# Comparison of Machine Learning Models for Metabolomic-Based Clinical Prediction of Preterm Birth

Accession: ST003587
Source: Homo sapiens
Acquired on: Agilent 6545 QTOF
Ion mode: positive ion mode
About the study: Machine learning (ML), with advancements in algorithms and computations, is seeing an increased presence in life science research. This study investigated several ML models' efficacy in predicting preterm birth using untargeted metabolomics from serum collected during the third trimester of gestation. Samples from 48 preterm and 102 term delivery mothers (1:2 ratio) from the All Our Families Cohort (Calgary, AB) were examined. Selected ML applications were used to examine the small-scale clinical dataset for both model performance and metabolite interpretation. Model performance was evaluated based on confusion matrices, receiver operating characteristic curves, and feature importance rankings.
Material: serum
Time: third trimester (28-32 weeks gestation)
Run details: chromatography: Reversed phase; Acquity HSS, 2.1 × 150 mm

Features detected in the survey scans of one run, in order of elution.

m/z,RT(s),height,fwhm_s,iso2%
435.219,297,9.5e2,5,-
178.086,297,7.5e2,4,-
345.187,297,6.6e2,8,-
275.125,297,5.5e2,8,-
109.064,297,3.7e3,4,-
490.321,297,1.7e3,3,-
288.033,297,1.6e3,3,-
329.156,297,1.5e3,4,-
124.534,297,1.2e3,4,-
169.086,298,3.3e3,4,-
814.481,298,6.7e2,13,-
705.412,298,1.7e3,15,-
265.104,298,1.5e3,5,-
183.101,298,9.3e2,4,-
238.144,298,7.7e2,4,-
121.088,298,1.4e3,3,-
359.166,298,6.9e2,4,-
140.596,299,1.3e3,3,-
627.894,299,6.0e2,13,-
465.266,299,2.5e3,5,-
382.188,299,9.2e2,3,-
211.132,299,8.9e2,7,-
251.088,299,6.0e2,8,-
165.090,299,1.8e3,7,-
705.913,299,1.1e3,14,-
742.303,299,9.1e2,3,-
210.111,299,7.7e2,4,-
636.371,299,5.9e2,17,-
976.573,300,5.6e2,12,-
207.099,300,2.5e3,4,-
271.115,300,2.1e3,4,-
281.099,300,1.4e3,4,-
706.414,300,8.1e2,15,-
816.480,301,1.5e3,15,-
760.945,301,1.4e3,14,-
213.110,301,1.0e3,6,-
196.095,301,8.7e2,5,-
175.073,301,1.1e3,3,-
761.947,301,6.3e2,14,-
712.418,301,5.6e2,15,-
362.190,301,1.9e3,3,-
372.225,301,6.8e2,3,-
691.413,301,5.6e2,20,-
109.101,302,3.5e3,4,-
138.531,302,5.5e2,3,-
131.002,302,5.5e2,9,-
105.033,302,1.3e3,4,-
188.128,302,8.9e2,4,-
219.063,302,8.5e2,3,-
701.392,302,6.8e2,3,-
153.091,302,3.2e3,4,-
872.013,302,1.2e3,13,-
167.038,303,6.3e2,3,-
125.541,303,1.5e3,4,-
215.127,303,1.1e3,5,-
928.549,303,8.6e2,14,-
361.183,303,1.7e3,8,-
171.101,303,1.4e3,4,-
257.099,303,1.2e3,3,-
155.070,303,1.0e3,5,-
114.092,303,7.8e2,4,-
984.082,304,8.0e2,12,-
247.094,304,2.3e3,3,-
872.515,304,1.4e3,14,-
928.048,304,1.3e3,12,-
404.201,304,7.2e2,3,-
158.063,304,7.1e2,4,-
219.099,304,2.0e3,3,-
479.245,304,5.9e2,6,-
199.094,305,2.4e3,4,-
244.108,305,7.0e2,4,-
534.347,305,6.9e2,3,-
879.520,305,6.0e2,15,-
386.273,305,5.5e2,9,-
873.015,305,7.3e2,13,-
149.552,305,7.1e2,2,-
823.486,305,6.2e2,16,-
201.112,305,5.8e2,4,-
392.233,305,1.6e3,7,-
927.548,305,1.5e3,13,-
983.080,305,9.7e2,12,-
263.087,305,5.9e2,4,-
177.089,306,1.7e3,4,-
509.292,306,1.4e3,5,-
660.873,306,6.1e2,4,-
145.070,306,2.7e3,5,-
317.156,306,1.5e3,4,-
124.557,306,1.3e3,6,-
199.131,306,6.9e2,3,-
212.060,306,6.8e2,5,-
232.986,307,1.8e3,7,-
189.089,307,2.5e3,3,-
104.044,307,6.0e2,7,-
213.146,307,2.8e3,4,-
384.203,307,1.4e3,3,-
125.096,307,1.2e3,8,-
267.995,307,6.9e2,7,-
277.104,308,5.9e2,11,-
261.071,308,5.7e2,4,-
287.146,308,4.0e3,8,-
253.141,308,1.8e3,19,-
983.582,308,1.4e3,13,-
228.121,308,5.8e2,3,-
483.293,309,6.7e2,4,-
674.257,309,6.3e2,4,-
594.360,309,5.7e2,4,-
109.101,310,1.4e3,4,-
300.217,310,9.8e2,3,-
682.239,310,8.0e2,3,-
663.266,310,7.3e2,4,-
251.089,310,1.7e3,3,-
247.094,310,3.1e3,3,-
157.134,310,1.5e3,3,-
269.099,311,2.4e3,3,-
867.091,311,1.7e3,4,-
256.164,311,6.3e2,3,-
583.329,311,1.5e3,3,-
874.419,311,5.9e2,3,-
553.317,312,9.5e2,6,-
150.091,312,9.0e2,5,-
240.121,312,8.8e2,3,-
650.821,312,5.6e2,3,-
249.109,312,2.9e3,5,-
209.115,312,2.2e3,13,-
164.105,312,1.7e3,4,-
406.216,312,1.3e3,4,-
267.157,312,1.0e3,4,-
131.085,312,8.1e2,3,-
147.103,313,9.6e2,3,-
203.095,313,6.0e2,3,-
210.066,313,4.1e3,3,30
135.045,313,1.3e3,3,-
167.107,313,7.3e2,11,-
430.300,313,5.6e2,7,-
263.125,314,2.6e3,3,-
405.209,314,1.4e3,8,-
249.133,314,7.7e2,3,-
107.513,314,7.3e2,4,-
194.118,314,1.1e3,3,-
291.112,315,1.8e3,11,-
217.107,315,1.1e3,4,-
135.081,315,5.9e2,7,-
207.159,315,1.5e3,11,-
123.057,315,9.5e2,9,-
736.733,315,8.6e2,4,-
491.490,315,5.7e2,4,-
725.744,316,1.8e3,4,-
316.172,316,1.3e3,6,-
728.749,316,1.0e3,4,-
731.757,316,1.0e3,4,-
670.994,316,7.6e2,4,-
739.740,316,5.9e2,4,-
283.115,316,2.4e3,4,-
231.148,316,1.3e3,8,-
243.120,316,1.0e3,7,-
428.230,316,9.5e2,3,-
299.182,316,7.9e2,8,-
725.241,316,5.5e2,4,-
222.110,316,9.0e2,4,-
284.185,316,6.1e2,4,-
324.170,317,5.7e2,4,-
209.079,317,8.3e2,6,-
321.130,317,1.4e3,8,-
386.240,317,7.4e2,5,-
208.131,318,1.9e3,4,-
221.079,318,5.5e2,5,-
253.104,318,3.2e3,7,-
231.158,318,2.8e3,3,-
206.115,318,1.4e3,4,-
297.130,318,1.4e3,5,-
144.062,318,6.6e2,3,-
343.172,319,3.6e3,5,-
611.323,319,6.0e2,6,-
329.157,319,9.6e2,7,-
288.126,319,7.7e2,3,-
296.154,320,6.5e2,12,-
449.235,320,1.2e3,8,-
186.149,320,6.5e2,8,-
223.094,321,4.1e3,8,-
231.023,321,2.7e3,3,-
327.177,321,7.5e2,10,-
267.157,321,2.1e3,4,-
197.079,321,2.0e3,3,-
450.242,321,9.7e2,4,-
325.125,322,2.3e3,4,-
362.222,322,1.2e3,9,-
245.114,322,6.4e2,4,-
249.109,323,2.9e3,6,-
293.136,323,2.1e3,9,-
163.073,323,9.4e2,3,-
222.117,323,6.9e2,5,-
116.536,323,6.6e2,9,-
266.047,323,1.3e3,9,-
167.038,323,9.6e2,9,-
125.096,323,1.5e3,12,-
385.159,323,9.5e2,5,-
240.193,324,6.5e2,3,-
125.541,324,3.7e3,10,-
311.146,324,1.1e3,7,-
208.065,324,7.0e2,9,-
209.049,324,2.4e3,9,-
277.141,324,1.4e3,4,-
250.075,324,7.7e2,8,-
472.256,324,6.6e2,3,-
207.099,325,3.2e3,4,-
153.091,325,3.0e3,10,-
272.186,325,1.3e3,4,-
190.076,325,9.7e2,6,-
345.093,325,6.0e2,3,-
213.121,325,1.8e3,4,-
197.118,325,1.5e3,3,-
151.052,325,5.5e2,7,-
638.724,326,3.7e3,3,-
331.172,326,1.0e3,11,-
619.750,326,3.3e3,3,-
630.741,326,1.7e3,3,-
523.308,326,2.6e3,7,-
646.710,326,9.5e2,3,-
179.106,326,6.3e2,6,-
657.698,326,5.6e2,4,-
183.101,327,1.1e3,5,-
101.043,327,6.9e2,3,-
286.201,327,1.4e3,3,-
399.234,327,6.3e2,2,-
107.070,327,7.1e2,4,-
373.182,328,1.3e3,4,-
493.260,328,8.4e2,7,-
121.557,328,6.2e2,4,-
221.079,328,3.2e3,4,-
283.115,328,2.2e3,4,-
425.300,328,1.6e3,3,-
494.268,328,7.2e2,3,-
359.008,329,6.6e2,3,-
241.204,329,2.4e3,4,-
223.169,329,1.3e3,3,-
324.171,329,1.2e3,4,-
287.146,329,2.8e3,3,-
123.081,330,3.2e3,4,-
343.172,330,2.3e3,4,-
182.190,330,1.2e3,3,-
213.049,330,1.2e3,3,-
109.064,330,8.4e2,5,-
171.101,330,2.1e3,12,-
95.086,330,8.0e2,4,-
199.080,330,7.1e2,3,-
291.180,330,7.1e2,3,-
284.057,330,1.6e3,3,-
281.135,330,1.2e3,11,-
283.050,330,6.5e2,4,-
251.088,330,5.6e2,5,-
134.547,331,3.2e3,4,-
227.059,331,2.2e3,3,-
208.086,331,1.2e3,2,-
139.007,331,1.1e3,3,-
268.085,331,9.6e2,4,-
415.162,331,7.9e2,3,-
165.067,331,7.3e2,3,-
180.033,331,6.6e2,4,-
160.057,331,5.7e2,2,-
211.094,331,3.2e3,3,-
233.076,331,2.5e3,3,-
279.120,331,2.1e3,9,-
253.104,331,1.8e3,6,-
214.144,331,9.2e2,3,-
400.290,331,5.7e2,8,-
191.116,331,6.1e2,6,-
567.334,332,1.7e3,6,-
233.138,332,1.2e3,3,-
215.127,332,2.4e3,4,-
277.102,332,1.0e3,5,-
156.560,332,9.9e2,4,-
537.286,333,5.7e2,6,-
154.123,333,7.3e2,4,-
375.198,334,9.6e2,11,-
216.196,334,7.3e2,3,-
225.146,334,1.1e3,4,-
91.505,334,5.6e2,126,-
137.054,334,6.2e2,5,-
295.114,334,5.5e2,22,-
101.060,335,1.5e3,7,-
316.172,335,5.6e2,3,-
262.987,335,5.4e2,3,-
239.126,335,2.1e3,5,-
283.151,335,2.0e3,4,-
160.992,335,1.8e3,3,-
235.154,335,1.7e3,6,-
202.017,335,1.6e3,3,-
217.990,335,1.3e3,4,-
208.035,335,7.8e2,3,-
206.116,335,5.9e2,4,-
267.120,335,3.1e3,11,-
563.199,336,6.9e2,5,-
197.115,336,1.2e3,5,-
351.111,337,6.9e2,3,-
444.316,337,6.4e2,10,-
244.156,337,5.7e2,5,-
307.151,337,1.1e3,11,-
161.065,337,1.0e3,4,-
245.174,337,9.7e2,3,-
268.123,337,5.9e2,6,-
271.115,338,3.6e3,4,-
235.093,338,1.6e3,9,-
208.131,338,7.0e2,4,-
136.056,338,6.2e2,4,-
403.229,338,6.1e2,11,-
156.068,338,5.8e2,5,-
139.075,338,5.5e2,5,-
213.110,338,3.5e3,5,-
191.128,338,3.1e3,3,-
218.087,338,1.8e3,3,-
71.085,338,9.8e2,4,-
611.360,338,9.3e2,6,-
209.079,338,9.2e2,3,-
434.159,338,7.0e2,2,-
117.091,338,6.8e2,4,-
291.052,338,6.2e2,4,-
202.113,338,6.1e2,3,-
217.081,338,4.2e3,3,-
99.080,338,2.7e3,4,-
109.101,338,2.1e3,4,-
292.070,338,1.3e3,5,-
201.096,338,1.3e3,3,-
465.200,338,1.1e3,3,-
238.142,338,8.9e2,3,-
296.155,338,8.0e2,3,-
155.107,338,7.6e2,5,-
112.991,338,6.2e2,4,-
172.028,339,1.8e3,4,-
126.549,339,9.1e2,5,-
401.183,339,6.7e2,3,-
127.111,339,1.0e3,4,-
142.122,339,7.6e2,6,-
303.119,339,5.9e2,4,-
275.101,340,3.9e3,3,-
186.221,340,1.0e3,4,-
167.117,340,8.0e2,4,-
177.089,340,1.9e3,5,-
184.206,340,1.0e3,3,-
299.146,340,6.7e2,16,-
234.112,340,3.1e3,3,-
273.120,340,1.1e3,4,-
122.097,340,9.3e2,4,-
419.224,341,1.2e3,9,-
191.031,341,1.1e3,4,-
188.107,341,7.6e2,4,-
205.134,341,6.4e2,3,-
385.146,341,8.0e2,3,-
494.301,342,1.3e3,9,-
181.120,342,9.4e2,4,-
220.131,342,1.4e3,3,-
475.207,342,8.1e2,4,-
655.386,342,5.5e2,6,-
269.136,343,3.2e3,5,-
207.159,344,1.7e3,3,-
267.157,344,1.4e3,5,-
488.342,344,5.5e2,9,-
176.070,344,5.9e2,3,-
280.165,344,9.4e2,3,-
233.201,345,7.8e2,4,-
489.162,345,5.9e2,6,-
103.955,345,5.5e2,144,-
151.070,346,1.3e3,3,-
263.185,346,5.6e2,3,-
245.175,346,3.8e3,3,-
153.127,346,1.2e3,3,-
224.127,346,8.0e2,4,-
355.126,346,1.5e3,3,-
309.227,346,1.1e3,6,-
227.164,346,7.2e2,3,-
301.118,346,6.7e2,3,-
135.117,346,6.5e2,3,-
315.177,346,6.3e2,4,-
333.214,346,6.1e2,6,-
463.250,347,1.1e3,8,-
174.091,347,6.2e2,5,-
259.130,347,5.7e2,5,-
183.078,347,4.3e3,3,-
98.984,347,1.6e3,3,-
310.201,347,1.1e3,4,-
393.179,347,6.1e2,6,-
90.507,348,1.1e3,46,-
357.188,348,3.3e3,6,-
123.081,349,2.2e3,4,-
265.104,349,1.2e3,4,-
164.070,349,9.9e2,3,-
203.104,349,9.4e2,3,-
169.086,349,1.8e3,10,-
200.128,349,1.6e3,3,-
314.232,349,1.3e3,2,-
327.177,349,9.4e2,4,-
269.099,349,9.4e2,3,-
238.142,349,7.4e2,3,-
241.141,349,2.4e3,5,-
136.056,349,1.4e3,9,-
274.141,349,1.3e3,7,-
239.162,349,1.1e3,4,-
206.115,349,7.0e2,2,-
359.008,349,6.9e2,3,-
311.109,349,5.5e2,2,-
507.276,350,6.7e2,10,-
